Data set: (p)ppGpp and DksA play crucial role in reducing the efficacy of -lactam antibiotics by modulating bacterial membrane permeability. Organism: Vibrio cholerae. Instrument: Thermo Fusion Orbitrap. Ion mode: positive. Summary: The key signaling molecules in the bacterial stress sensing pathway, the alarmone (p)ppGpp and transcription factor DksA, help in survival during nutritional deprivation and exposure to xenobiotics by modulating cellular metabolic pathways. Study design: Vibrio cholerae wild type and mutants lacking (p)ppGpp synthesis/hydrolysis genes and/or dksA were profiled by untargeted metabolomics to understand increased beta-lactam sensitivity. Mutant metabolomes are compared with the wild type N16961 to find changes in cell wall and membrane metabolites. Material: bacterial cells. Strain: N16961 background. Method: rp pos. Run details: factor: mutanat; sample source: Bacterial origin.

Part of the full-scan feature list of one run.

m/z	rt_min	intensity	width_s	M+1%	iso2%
199.1326	9.32	8.7e3	41	-	-
154.9647	9.32	7.0e3	59	-	-
172.9787	9.32	6.4e3	69	-	-
163.9876	9.32	5.2e3	25	-	-
225.1486	9.35	3.2e4	23	-	-
177.1274	9.35	2.6e4	12	-	-
205.1222	9.35	2.0e4	16	-	-
769.4991	9.35	1.9e4	12	-	-
483.2719	9.35	1.4e4	14	-	-
120.9809	9.35	1.3e4	21	-	-
713.4925	9.35	1.3e4	12	-	-
759.4480	9.35	1.3e4	14	-	-
505.2538	9.35	1.2e4	16	-	-
364.7306	9.35	9.3e3	11	-	-
371.1629	9.35	9.1e3	25	-	-
662.4757	9.35	9.1e3	11	-	-
335.1653	9.35	8.1e3	16	-	-
174.1278	9.35	7.9e3	202	-	-
267.1594	9.38	2.4e4	5	-	-
474.1887	9.44	2.9e4	7	-	-
291.1939	9.44	2.5e4	7	-	-
590.3778	9.44	1.8e4	7	-	-
451.3281	9.44	1.6e4	7	-	-
451.3548	9.44	1.5e4	7	-	-
396.2953	9.47	2.9e4	7	-	-
214.2529	9.47	2.4e4	7	-	-
393.1882	9.47	1.8e4	11	-	-
186.2216	9.50	2.1e4	5	-	-
339.1775	9.50	1.5e4	7	-	-
341.3163	9.53	2.5e4	7	-	-
235.1330	9.53	2.3e4	7	-	-
87.0442	9.53	1.9e4	9	-	-
165.1274	9.53	1.7e4	16	-	-
321.1308	9.56	3.1e4	5	-	-
263.0562	9.56	2.1e4	19	-	-
194.1176	9.56	1.7e4	62	-	-
277.0718	9.56	1.4e4	11	-	-
147.1200	9.56	1.3e4	41	-	-
233.1509	9.56	8.5e3	12	-	-
127.0347	9.56	8.1e3	11	-	-
184.0580	9.59	2.4e4	41	-	-
451.1643	9.59	1.9e4	11	-	-
227.2006	9.59	1.6e4	76	-	-
167.1431	9.59	1.6e4	55	-	-
237.1851	9.59	1.6e4	25	-	-
219.1381	9.59	1.5e4	12	-	-
303.2894	9.59	1.5e4	12	-	-
162.9912	9.59	1.4e4	9	-	-
442.3010	9.59	1.3e4	34	-	-
457.3502	9.59	1.3e4	11	-	-
312.2172	9.59	1.3e4	12	-	-
107.9669	9.59	1.2e4	23	-	-
343.1314	9.59	1.2e4	19	-	-
154.9557	9.59	1.1e4	27	-	-
501.3764	9.59	1.1e4	9	-	-
193.1223	9.59	1.1e4	23	-	-
207.1376	9.59	1.0e4	64	-	-
141.1274	9.59	9.5e3	19	-	-
255.0588	9.62	2.9e4	41	-	-
287.1253	9.62	2.5e4	7	-	-
478.3679	9.62	2.2e4	18	36	-
293.1358	9.62	1.8e4	7	-	-
249.1489	9.62	1.5e4	20	-	-
206.1024	9.62	1.3e4	107	-	-
349.1809	9.62	1.3e4	53	-	-
850.4428	9.62	1.0e4	28	-	-
131.9614	9.62	9.8e3	44	-	-
245.0785	9.62	7.5e3	16	-	-
225.1840	9.62	7.0e3	16	-	-
325.2714	9.65	2.2e4	14	-	-
227.1645	9.65	1.9e4	5	-	-
189.1274	9.65	1.8e4	18	-	-
223.1694	9.65	1.5e4	28	-	-
141.0911	9.65	1.4e4	23	-	-
103.9782	9.65	8.5e3	18	-	-
120.9807	9.65	8.4e3	12	-	-
163.0390	9.65	7.7e3	9	-	-
237.1490	9.67	2.2e4	12	-	-
186.1853	9.67	1.6e4	9	-	-
239.1253	9.67	1.5e4	11	-	-
251.1619	9.67	1.2e4	21	-	-
105.0398	9.67	7.1e3	11	-	-
379.2820	9.70	2.2e4	14	-	-
207.1380	9.70	1.4e4	14	-	-
257.1359	9.70	1.3e4	75	-	-
80.9480	9.70	1.1e4	27	-	-
197.0178	9.70	1.0e4	28	-	-
833.3792	9.70	9.2e3	14	-	-
140.0319	9.70	8.5e3	12	-	-
435.4422	9.73	2.4e4	16	-	-
371.1628	9.73	1.4e4	43	-	-
451.3395	9.73	1.1e4	11	-	-
202.0331	9.73	9.8e3	46	-	-
407.3133	9.73	7.9e3	16	-	-
121.1013	9.73	7.5e3	21	-	-
113.0598	9.73	6.6e3	18	-	-
328.3211	9.76	3.2e4	7	-	-
244.2272	9.76	3.2e4	7	-	-
242.2478	9.76	3.1e4	12	-	-
353.2299	9.76	7.4e3	7	-	-
555.2567	9.79	2.5e4	18	-	-
740.5125	9.79	2.0e4	20	-	-
213.1250	9.79	2.0e4	7	-	-
791.4810	9.79	1.7e4	43	-	-
531.2590	9.79	1.3e4	11	-	-
515.2642	9.79	1.3e4	9	-	-
816.4469	9.79	1.1e4	36	-	-
806.4187	9.79	1.1e4	28	-	-
845.4643	9.79	9.4e3	18	-	-
289.1802	9.79	8.8e3	21	-	-
120.9808	9.79	8.6e3	34	-	-
454.2930	9.82	2.3e4	9	-	-
553.2410	9.82	2.2e4	18	-	-
187.1117	9.82	1.8e4	20	-	-
317.3244	9.82	1.8e4	9	-	-
347.1841	9.82	1.4e4	14	-	-
823.4247	9.82	1.4e4	35	-	-
823.4822	9.82	1.2e4	23	-	-
199.0941	9.82	1.2e4	75	-	-
313.1987	9.82	9.3e3	39	-	-
120.0198	9.82	8.0e3	23	-	-
715.4520	9.85	1.4e4	66	-	-
229.1799	9.85	9.1e3	27	-	-
243.1956	9.85	9.0e3	21	-	-
253.1409	9.88	2.7e4	9	-	-
165.0910	9.88	1.9e4	16	-	-
223.2057	9.88	1.4e4	53	-	-
231.1591	9.88	1.2e4	16	-	-
162.9737	9.88	8.9e3	28	-	-
367.2091	9.91	2.4e4	11	-	-
371.3633	9.91	2.3e4	11	-	-
719.4868	9.91	2.1e4	57	-	-
357.1471	9.91	1.9e4	60	-	-
742.4713	9.91	1.6e4	53	-	-
307.1907	9.91	1.5e4	39	-	-
297.0825	9.91	1.4e4	28	-	-
623.5360	9.91	1.4e4	30	-	-
273.2425	9.91	1.2e4	37	-	-
646.4526	9.91	1.2e4	46	-	-
785.4641	9.91	1.1e4	50	-	-
749.5216	9.91	1.1e4	48	-	-
251.2006	9.91	9.5e3	9	-	-
365.1056	9.91	8.8e3	32	-	-
819.4487	9.91	8.2e3	12	-	-
118.0863	9.91	6.6e3	14	-	-
776.4241	9.94	2.1e4	59	-	-
921.8413	9.94	1.4e4	11	-	-
583.2553	9.94	1.3e4	9	-	-
69.0700	9.94	1.3e4	337	-	-
312.1967	9.94	1.3e4	36	-	-
722.9896	9.94	9.0e3	18	-	-
774.5279	9.94	8.0e3	21	-	-
289.1412	9.97	2.6e4	11	-	-
331.1884	9.97	2.6e4	11	-	-
209.1537	9.97	2.3e4	11	-	-
320.3161	9.97	1.4e4	44	-	-
191.1795	9.97	1.3e4	7	-	-
267.0327	9.97	1.3e4	66	-	-
272.2948	9.97	1.0e4	7	-	-
81.0171	9.97	7.3e3	18	-	-
734.4709	10.00	2.5e4	57	-	-
247.1696	10.00	1.7e4	16	-	-
272.2042	10.00	1.6e4	34	-	-
267.1956	10.00	1.5e4	9	-	-
695.4626	10.00	1.2e4	39	-	-
667.4309	10.00	1.1e4	50	-	-
94.0652	10.00	1.1e4	75	-	-
665.5328	10.00	8.1e3	14	-	-
589.4284	10.03	3.2e4	9	-	-
221.1173	10.03	3.0e4	9	-	-
391.3418	10.03	2.9e4	7	-	-
628.4994	10.03	2.8e4	9	-	-
376.3059	10.03	2.5e4	7	-	-
633.4548	10.03	2.5e4	7	-	-
463.4734	10.03	2.4e4	14	-	-
213.1849	10.03	2.3e4	46	-	-
163.0795	10.03	2.2e4	68	-	-
408.3685	10.03	2.1e4	7	-	-
672.5261	10.03	2.0e4	7	-	-
711.4766	10.03	1.1e4	27	-	-
805.4536	10.03	1.1e4	37	-	-
576.3845	10.03	9.4e3	14	-	-
741.4679	10.06	3.3e4	50	-	-
452.3946	10.06	3.1e4	7	-	-
645.4491	10.06	2.9e4	52	-	-
479.3943	10.06	2.1e4	7	-	-
168.9803	10.06	1.9e4	78	-	-
746.4925	10.06	1.9e4	57	-	-
573.9066	10.06	1.8e4	14	-	-
413.2664	10.06	1.7e4	71	-	-
523.4206	10.06	1.7e4	7	-	-
732.5542	10.06	8.5e3	20	-	-
485.2876	10.06	8.1e3	29	-	-
281.2476	10.06	7.9e3	20	-	-
233.1538	10.09	2.7e4	11	-	-
275.2008	10.09	2.6e4	32	-	-
360.3237	10.09	2.1e4	69	-	-
272.2584	10.09	1.9e4	11	-	-
797.5309	10.09	1.7e4	43	-	-
737.9854	10.09	1.4e4	41	-	-
